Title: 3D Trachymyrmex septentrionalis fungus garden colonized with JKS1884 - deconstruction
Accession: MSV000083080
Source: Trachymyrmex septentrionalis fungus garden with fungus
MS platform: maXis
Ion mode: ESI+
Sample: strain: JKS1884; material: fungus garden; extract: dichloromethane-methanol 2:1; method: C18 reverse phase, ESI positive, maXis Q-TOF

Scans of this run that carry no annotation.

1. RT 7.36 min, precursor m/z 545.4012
	117.0683|43
	121.0670|52
	135.1161|42
	152.1154|51
	155.0901|56
	173.1376|62
	175.0754|50
	183.0289|101
	183.1161|60
	191.1122|48
	194.0683|65
	195.1736|59
	355.2411|43
	368.3488|62
	386.0936|42
	417.1780|43
	484.3174|43
	545.3998|1000

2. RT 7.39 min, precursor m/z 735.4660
	207.0992|322
	263.1254|321
	335.1446|334
	407.2399|213
	423.2302|282
	435.2344|182
	445.2560|240
	447.2353|1000
	448.2399|191
	451.3145|202
	461.2523|472
	463.2689|318
	573.3401|396
	575.3561|416
	607.3459|551
	608.3563|269
	647.3734|226
	735.4675|289

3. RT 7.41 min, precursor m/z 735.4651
	263.1244|134
	335.1477|104
	435.2373|99
	445.2571|123
	447.2342|529
	448.2370|95
	451.3149|1000
	452.3204|752
	453.3230|206
	461.2499|235
	463.2652|135
	487.2670|144
	557.3427|93
	573.3409|163
	575.3550|199
	607.3429|190
	647.3708|239
	735.4636|101

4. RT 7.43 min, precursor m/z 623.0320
	289.9429|67
	331.9541|101
	351.9603|80
	353.9553|50
	373.9657|45
	393.9700|221
	395.9663|56
	413.9764|153
	415.9714|126
	455.9863|219
	457.9809|51
	475.9926|225
	477.9888|378
	478.9860|48
	540.0058|998
	541.0106|107
	558.0162|324
	623.0311|1000

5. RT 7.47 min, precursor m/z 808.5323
	109.1021|129
	111.0803|85
	180.1387|107
	184.0720|499
	185.0437|98
	245.2286|82
	296.1232|122
	325.2169|85
	334.1389|139
	337.2722|123
	352.1523|198
	487.2650|1000
	488.2722|306
	491.3757|148
	492.3767|113
	599.5071|326
	600.5024|154
	614.3887|98

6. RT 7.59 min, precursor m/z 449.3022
	102.0906|231
	110.0685|356
	116.0643|247
	120.0834|243
	161.1308|235
	170.0779|219
	175.1105|287
	177.1645|259
	205.1545|267
	219.1399|223
	232.1480|251
	284.3289|312
	335.1874|235
	340.3919|320
	354.3225|332
	363.1906|219
	447.2952|518
	449.2986|1000

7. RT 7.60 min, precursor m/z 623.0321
	289.9422|66
	291.9389|47
	331.9528|107
	351.9603|79
	352.9475|46
	393.9688|229
	413.9762|163
	415.9759|127
	455.9845|179
	457.9888|55
	475.9931|244
	477.9872|396
	478.9867|59
	540.0042|1000
	541.0114|124
	558.0157|316
	620.7057|48
	623.0325|997

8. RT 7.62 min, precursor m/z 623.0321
	289.9445|91
	291.9372|49
	331.9528|112
	351.9601|98
	353.9542|68
	393.9694|241
	395.9660|50
	413.9784|149
	415.9732|150
	455.9875|248
	457.9850|67
	475.9931|232
	477.9892|381
	540.0059|1000
	541.0073|123
	558.0177|373
	620.7119|55
	623.0324|916

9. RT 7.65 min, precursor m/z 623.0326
	289.9424|64
	331.9535|135
	351.9614|86
	393.9714|276
	395.9633|50
	413.9764|163
	415.9711|146
	455.9868|219
	457.9802|59
	475.9915|229
	477.9877|409
	478.9841|56
	540.0056|1000
	541.0096|117
	558.0168|320
	559.0181|59
	620.7042|58
	623.0327|935

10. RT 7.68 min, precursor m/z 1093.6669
	333.1974|57
	389.2363|75
	477.2403|69
	573.3322|86
	587.3353|66
	589.3279|65
	601.3381|71
	603.3497|78
	627.3392|82
	631.3577|62
	667.6476|58
	739.4492|74
	753.4666|74
	933.5638|286
	934.5582|186
	947.5586|67
	1091.6443|148
	1093.6643|1000

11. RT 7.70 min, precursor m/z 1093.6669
	207.0990|100
	531.3084|91
	613.3293|82
	641.3515|85
	667.6429|101
	753.4564|90
	771.4614|96
	773.4436|118
	787.4723|115
	899.5586|75
	915.5614|75
	931.5754|81
	933.5667|221
	934.5615|144
	947.5572|120
	1005.5709|95
	1091.6440|180
	1093.6669|1000

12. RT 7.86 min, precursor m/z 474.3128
	250.0639|402
	251.0682|63
	306.1248|793
	307.1289|104
	362.1876|1000
	363.1904|233
	418.2457|92

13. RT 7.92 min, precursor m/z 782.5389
	184.0730|234
	185.0420|177
	201.0371|1000
	202.0453|207
	203.0535|663
	312.1185|181
	313.1255|229
	320.2547|509
	390.2959|495
	404.3104|367
	405.3167|147
	554.3296|302
	582.3601|233
	583.3600|188
	612.3718|260
	613.3791|147
	764.5316|136
	782.5370|733

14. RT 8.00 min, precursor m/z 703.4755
	209.1150|318
	211.0589|518
	223.1321|688
	267.1204|285
	311.1471|407
	335.2184|648
	391.2430|505
	433.2542|280
	445.2553|270
	446.2579|300
	463.2654|1000
	475.2657|334
	487.2675|367
	502.3641|425
	527.3004|561
	597.3757|400
	615.3867|916
	616.3890|353

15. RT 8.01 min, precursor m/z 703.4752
	207.1000|162
	211.0582|163
	223.1309|117
	263.1253|260
	303.1550|122
	335.1460|145
	335.2205|112
	391.2445|131
	445.2544|130
	446.2650|265
	463.2666|439
	487.2657|1000
	488.2702|232
	557.3413|189
	575.3540|335
	576.3582|137
	615.3866|223
	616.3885|112

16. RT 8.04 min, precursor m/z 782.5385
	184.0753|86
	320.2570|66
	384.1595|113
	612.3707|55
	638.3887|1000
	639.3920|353
	640.3923|85
	750.5172|58
	764.5291|64
	765.5353|47
	782.5385|129

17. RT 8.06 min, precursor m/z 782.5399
	121.1042|50
	184.0741|503
	185.0435|62
	185.0791|51
	261.2190|62
	320.2570|120
	365.1490|60
	379.1862|56
	384.1577|147
	415.2832|59
	598.3566|71
	612.3712|64
	638.3893|1000
	639.3877|359
	640.4036|65
	750.5156|106
	764.5385|68
	765.5449|70

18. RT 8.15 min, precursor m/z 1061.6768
	333.2028|132
	571.3582|102
	589.3403|83
	627.3774|95
	629.3729|129
	643.3810|121
	715.4363|116
	739.4635|80
	741.4534|130
	755.4750|132
	789.4871|89
	813.4806|155
	901.5645|193
	933.5546|90
	973.5894|530
	974.5964|264
	975.5946|88
	1061.6787|1000

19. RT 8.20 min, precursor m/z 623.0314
	289.9435|75
	331.9530|132
	351.9603|79
	373.9655|49
	393.9709|256
	395.9629|49
	413.9776|143
	415.9720|135
	455.9875|193
	457.9840|72
	475.9926|237
	477.9891|411
	478.9913|51
	540.0052|1000
	541.0107|118
	558.0172|343
	620.7061|146
	623.0319|960

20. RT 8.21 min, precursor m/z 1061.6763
	559.3218|112
	571.3504|110
	573.3378|127
	587.3536|137
	589.3354|104
	601.3349|103
	611.3636|104
	613.3566|104
	617.3704|120
	627.3563|107
	629.3603|140
	773.4392|125
	899.5582|147
	901.5725|116
	933.5571|123
	973.6038|170
	1059.6573|246
	1061.6786|1000

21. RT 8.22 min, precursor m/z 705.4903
	207.0994|415
	223.1296|236
	263.1244|483
	322.1382|199
	335.1451|366
	335.2181|221
	423.2337|500
	435.2346|432
	463.2662|794
	464.2693|224
	487.2656|1000
	488.2679|274
	557.3455|426
	559.3595|199
	575.3538|793
	576.3575|255
	577.3688|383
	617.4026|359

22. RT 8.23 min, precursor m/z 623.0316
	287.9466|51
	331.9519|138
	351.9577|79
	353.9551|68
	373.9618|53
	393.9704|193
	413.9753|158
	415.9713|154
	455.9860|192
	457.9839|55
	475.9921|206
	477.9886|418
	540.0056|1000
	541.0090|126
	558.0169|315
	559.0194|52
	620.7053|231
	623.0317|940

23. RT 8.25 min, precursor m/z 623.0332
	289.9445|66
	290.9285|46
	291.9377|44
	331.9564|99
	351.9601|91
	393.9702|174
	413.9767|130
	415.9722|163
	455.9852|208
	457.9810|62
	475.9929|213
	477.9911|331
	478.9842|63
	540.0052|866
	541.0069|133
	558.0164|321
	620.7049|253
	623.0311|1000

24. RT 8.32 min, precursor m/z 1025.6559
	207.1000|293
	319.1489|282
	405.2255|266
	445.2579|338
	629.3632|574
	653.3683|273
	669.4068|460
	723.4371|266
	737.4747|266
	739.4709|280
	741.4551|467
	755.4756|327
	757.4849|311
	781.4896|318
	937.5674|306
	939.5713|277
	979.6010|288
	1025.6592|1000

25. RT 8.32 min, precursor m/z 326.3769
	102.0930|44
	117.0288|51
	130.1266|48
	156.1386|42
	180.1752|40
	183.1349|56
	185.1378|53
	215.1875|60
	253.2009|50
	283.2885|40
	284.2928|1000
	285.3046|105
	287.1586|47
	309.3197|45
	324.3264|50
	324.3625|86
	326.3762|623

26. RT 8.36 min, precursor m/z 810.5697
	184.0732|199
	185.0431|157
	201.0382|803
	202.0447|182
	203.0527|545
	312.1184|205
	313.1263|204
	348.2850|557
	418.3284|445
	432.3452|337
	582.3630|207
	610.3923|233
	611.3978|248
	640.3983|261
	664.4026|219
	665.4082|138
	792.5569|157
	810.5704|1000

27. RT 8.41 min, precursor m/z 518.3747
	249.0671|58
	305.1291|272
	306.1324|46
	361.1913|1000
	362.1947|217
	417.2534|415
	418.2570|118
	473.3170|147
	474.3213|41

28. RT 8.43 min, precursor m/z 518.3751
	249.0660|59
	305.1298|321
	306.1344|59
	361.1916|1000
	362.1956|234
	417.2547|311
	418.2610|108
	473.3188|102
	474.3235|43

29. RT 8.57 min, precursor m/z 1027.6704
	317.2114|151
	335.2149|140
	445.2630|148
	589.3721|133
	627.3951|153
	629.3708|184
	669.4005|168
	683.4409|196
	755.4771|133
	781.4799|214
	795.4963|150
	853.5071|354
	854.5052|133
	907.5827|141
	923.5837|171
	941.5976|1000
	942.5962|468
	1027.6644|172

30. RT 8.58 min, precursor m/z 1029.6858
	333.2012|279
	335.2172|283
	445.2571|208
	557.3423|170
	571.3562|190
	627.3806|193
	629.3574|248
	669.3996|186
	755.4785|172
	811.5775|178
	853.5146|317
	907.5889|175
	923.5873|188
	941.5961|1000
	942.6069|506
	943.6069|237
	1027.6730|176
	1029.6833|912

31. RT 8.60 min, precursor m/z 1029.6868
	333.2031|183
	335.2194|215
	557.3441|146
	629.3665|238
	669.3963|233
	755.4669|149
	757.4839|151
	781.4872|349
	782.4943|164
	795.5012|192
	853.5076|449
	854.5067|244
	923.5870|190
	924.5900|154
	941.5970|1000
	942.6002|502
	943.6012|169
	1029.6901|760

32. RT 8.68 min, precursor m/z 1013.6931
	259.1708|235
	557.3452|172
	629.3666|234
	685.4680|197
	701.4586|198
	741.4933|323
	742.4932|220
	765.4848|308
	797.4930|190
	837.5164|210
	853.5820|244
	867.5922|246
	885.5649|233
	907.5995|174
	925.6027|1000
	926.6036|572
	927.6148|192
	1013.6946|833

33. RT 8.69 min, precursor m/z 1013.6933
	333.2054|197
	555.3710|193
	559.4484|263
	571.3691|181
	587.3575|220
	685.4689|203
	699.4603|212
	739.4799|241
	741.4826|343
	743.4677|231
	757.4667|213
	853.5807|225
	908.5916|181
	923.5889|188
	925.6091|542
	926.6039|420
	1011.6900|220
	1013.6940|1000

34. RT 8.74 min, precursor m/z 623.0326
	289.9437|48
	331.9535|140
	351.9611|64
	353.9526|42
	393.9707|207
	413.9770|114
	415.9736|99
	455.9870|176
	457.9809|52
	475.9916|182
	477.9886|333
	478.9902|45
	540.0068|1000
	541.0045|112
	558.0167|327
	559.0181|50
	620.7059|413
	623.0317|985

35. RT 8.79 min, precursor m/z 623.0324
	289.9427|83
	329.9552|53
	331.9523|97
	351.9588|89
	353.9575|50
	393.9704|228
	413.9741|143
	415.9706|166
	455.9883|201
	457.9838|71
	475.9927|202
	477.9880|381
	540.0056|1000
	541.0070|110
	558.0148|333
	559.0182|48
	620.7067|525
	623.0330|937

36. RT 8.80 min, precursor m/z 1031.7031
	223.1330|137
	531.3238|151
	589.3345|210
	627.3787|138
	629.3722|240
	630.3692|164
	643.3833|164
	741.4802|163
	742.4575|144
	755.4695|156
	783.4964|140
	871.5937|163
	901.5630|160
	903.5684|170
	943.6105|631
	944.6201|308
	1029.6914|151
	1031.7083|1000

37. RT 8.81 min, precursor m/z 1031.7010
	247.1286|152
	333.2034|157
	589.3306|255
	603.3448|211
	629.3610|359
	630.3711|157
	643.3756|155
	733.4568|170
	739.4709|173
	741.4708|163
	743.4737|162
	781.4849|147
	871.5936|231
	901.5781|172
	903.5787|279
	943.6159|269
	944.6196|199
	1031.7034|1000

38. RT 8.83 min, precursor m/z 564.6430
	251.0455|20
	284.3301|15
	307.1076|69
	308.1121|18
	310.3077|6
	312.3578|7
	363.1708|149
	364.1745|35
	365.1764|8
	419.2341|47
	420.2343|13
	475.2936|15
	562.6287|13
	564.6429|1000

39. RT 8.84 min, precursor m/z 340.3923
	102.0937|13
	109.1056|7
	114.0842|7
	119.0813|6
	122.1041|8
	128.1456|8
	178.1943|10
	180.1724|7
	197.0874|7
	198.2174|7
	220.2170|8
	223.1328|7
	238.2531|6
	338.3385|33
	340.3921|1000

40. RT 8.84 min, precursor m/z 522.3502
	127.1199|370
	199.0225|421
	231.0734|336
	239.2391|421
	253.0438|838
	267.2659|434
	268.2668|515
	268.2980|566
	282.3130|792
	283.3295|357
	296.3373|417
	297.3372|434
	309.1104|460
	328.3591|1000
	365.1785|383
	366.1733|341
	481.2886|409
	520.5865|668

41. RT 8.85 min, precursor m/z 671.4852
	209.1143|152
	211.0559|97
	223.1288|138
	247.1310|173
	307.1523|133
	335.2170|234
	337.2726|146
	391.2447|119
	418.2690|253
	431.2757|410
	432.2786|167
	445.2909|130
	487.3392|160
	542.3927|318
	583.3954|1000
	584.3981|329
	653.4753|171
	671.4818|341

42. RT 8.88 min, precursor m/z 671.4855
	207.0986|187
	209.1116|289
	211.0582|277
	321.1623|222
	335.2211|271
	359.2509|231
	418.2704|201
	431.2755|412
	432.2753|201
	445.2947|198
	487.3478|189
	541.3443|247
	542.3920|403
	543.3640|1000
	544.3644|272
	583.3938|948
	584.4006|239
	671.4820|323

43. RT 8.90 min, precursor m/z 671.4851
	207.0985|156
	263.1237|61
	264.1295|48
	335.1462|55
	337.2730|50
	431.2809|49
	541.3540|72
	543.3646|1000
	544.3673|365
	545.3701|96

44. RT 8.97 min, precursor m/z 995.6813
	317.2122|374
	333.2027|450
	335.2172|549
	557.3432|400
	613.3618|347
	627.3821|370
	629.3691|420
	669.3998|646
	709.4351|434
	757.4937|436
	779.5002|350
	781.4898|503
	821.5209|447
	869.5728|417
	907.5937|1000
	908.5939|498
	909.6077|759
	995.6780|965

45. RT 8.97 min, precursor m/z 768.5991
	144.1036|114
	218.1387|113
	236.1482|729
	456.3638|266
	457.3737|129
	474.3789|1000
	475.3863|318
	494.3452|232
	496.3628|115
	512.3558|396
	528.3864|128
	680.5192|124
	732.5763|198
	734.5914|685
	735.5975|273
	750.5828|666
	751.5889|406
	765.5645|107

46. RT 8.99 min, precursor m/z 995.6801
	445.2572|587
	557.3481|665
	627.3840|466
	629.3920|418
	645.3948|459
	669.3957|936
	709.4189|435
	739.4694|532
	757.4894|639
	779.4691|731
	781.4847|726
	821.5118|424
	867.5633|450
	907.5969|771
	908.5955|523
	909.6068|664
	910.6109|463
	995.6784|1000

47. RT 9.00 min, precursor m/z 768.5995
	236.1491|615
	456.3685|234
	474.3798|1000
	475.3758|259
	494.3463|119
	496.3600|135
	512.3631|521
	528.3809|162
	680.5094|124
	732.5806|155
	734.5906|583
	735.5981|344
	736.5923|146
	750.5876|476
	751.5911|279
	764.5570|178
	765.5650|229
	766.5909|149

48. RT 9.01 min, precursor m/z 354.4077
	102.0928|31
	116.1090|16
	336.3561|12
	354.4068|1000

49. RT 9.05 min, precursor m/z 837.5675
	219.1769|73
	361.2563|56
	362.2567|62
	363.2635|102
	429.3331|80
	509.3407|69
	511.3562|73
	567.4185|1000
	568.4212|481
	569.4191|83
	600.4240|88
	601.4308|55
	771.5680|258
	772.5741|125
	773.5756|52
	804.5672|188
	805.5716|101
	837.5740|93

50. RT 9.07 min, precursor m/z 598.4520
	142.0611|49
	177.0563|47
	282.3129|49
	317.1406|68
	317.2081|1000
	318.2127|116
	321.2437|214
	322.2498|54
	341.2073|61
	356.3890|49
	357.3939|106
	429.3261|140
	594.6831|254
	595.6843|556
	596.4006|55
	596.6399|82
	596.6928|82
	598.4517|623

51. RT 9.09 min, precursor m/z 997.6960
	335.2194|257
	579.3640|172
	597.3748|258
	669.3969|300
	709.4321|213
	739.4763|173
	780.5143|166
	797.5182|181
	803.5076|278
	804.5159|182
	821.5182|1000
	822.5214|571
	823.5207|169
	891.5984|423
	892.6030|261
	909.6104|864
	910.6105|483
	997.6958|317

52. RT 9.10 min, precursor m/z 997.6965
	317.2070|230
	335.2173|360
	597.3751|348
	669.3973|327
	709.4325|274
	725.4927|206
	739.4733|226
	779.5081|274
	780.5103|261
	797.5173|296
	803.5049|220
	821.5148|911
	822.5196|407
	891.5947|450
	892.5990|211
	909.6075|1000
	910.6092|518
	997.6990|448

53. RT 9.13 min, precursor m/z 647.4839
	139.0344|238
	153.0551|181
	209.1157|348
	211.0585|179
	263.1591|244
	303.1553|241
	313.2742|237
	335.1902|206
	335.2131|182
	335.2595|393
	351.2090|201
	407.2750|756
	463.3354|249
	518.3916|313
	519.3647|393
	559.3984|1000
	560.3978|364
	629.4586|183

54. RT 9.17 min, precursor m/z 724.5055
	206.1905|1000
	234.2226|326
	439.2076|120
	493.2449|196
	495.2679|240
	511.2635|185
	549.3140|967
	550.3182|215
	551.3265|277
	567.3243|278
	605.3721|878
	606.3810|414
	608.4000|122
	623.3858|297
	661.4369|954
	662.4456|406
	679.4467|597
	680.4551|235

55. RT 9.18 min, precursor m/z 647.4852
	207.0997|128
	263.1250|73
	313.2771|77
	519.3644|1000
	520.3724|361
	521.3574|45

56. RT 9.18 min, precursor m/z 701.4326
	135.1130|22
	163.1150|22
	171.1201|66
	173.1173|26
	174.0937|24
	175.1542|37
	177.1341|26
	227.1352|24
	235.1248|28
	265.2542|21
	488.3403|23
	531.3760|26
	601.5019|21
	603.5332|38
	681.4805|29
	683.5082|26
	699.4800|40
	701.4317|1000

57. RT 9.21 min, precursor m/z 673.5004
	109.1028|53
	131.0886|52
	135.1194|73
	145.1019|68
	155.1138|49
	207.1016|102
	241.1929|52
	263.1271|99
	336.1591|47
	339.2797|71
	383.2356|50
	419.2395|50
	545.3818|1000
	546.3832|322
	547.3845|148
	585.4203|46
	671.3865|635
	671.4833|65

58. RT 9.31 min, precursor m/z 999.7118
	181.0470|352
	195.0653|268
	281.1305|303
	335.2167|306
	433.2499|258
	445.2540|286
	517.2769|268
	605.3669|275
	615.3848|283
	629.4099|252
	645.4059|300
	823.5389|366
	893.6079|339
	894.6136|283
	911.6250|1000
	912.6330|699
	913.6317|406
	999.7098|676

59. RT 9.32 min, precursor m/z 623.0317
	287.9474|45
	289.9381|81
	331.9524|95
	351.9594|81
	393.9699|172
	413.9735|170
	415.9725|130
	455.9892|238
	457.9825|64
	475.9926|209
	477.9883|386
	478.9863|52
	540.0057|1000
	541.0066|104
	558.0150|272
	620.7047|986
	623.0313|954

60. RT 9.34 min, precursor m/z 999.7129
	335.2197|324
	557.3450|314
	629.3689|520
	669.3969|682
	670.3970|287
	685.4659|255
	739.4792|368
	740.4855|262
	757.4846|343
	781.4893|696
	782.4940|381
	783.4937|254
	823.5410|381
	851.5665|269
	869.5782|277
	911.6226|1000
	912.6309|506
	999.7115|532
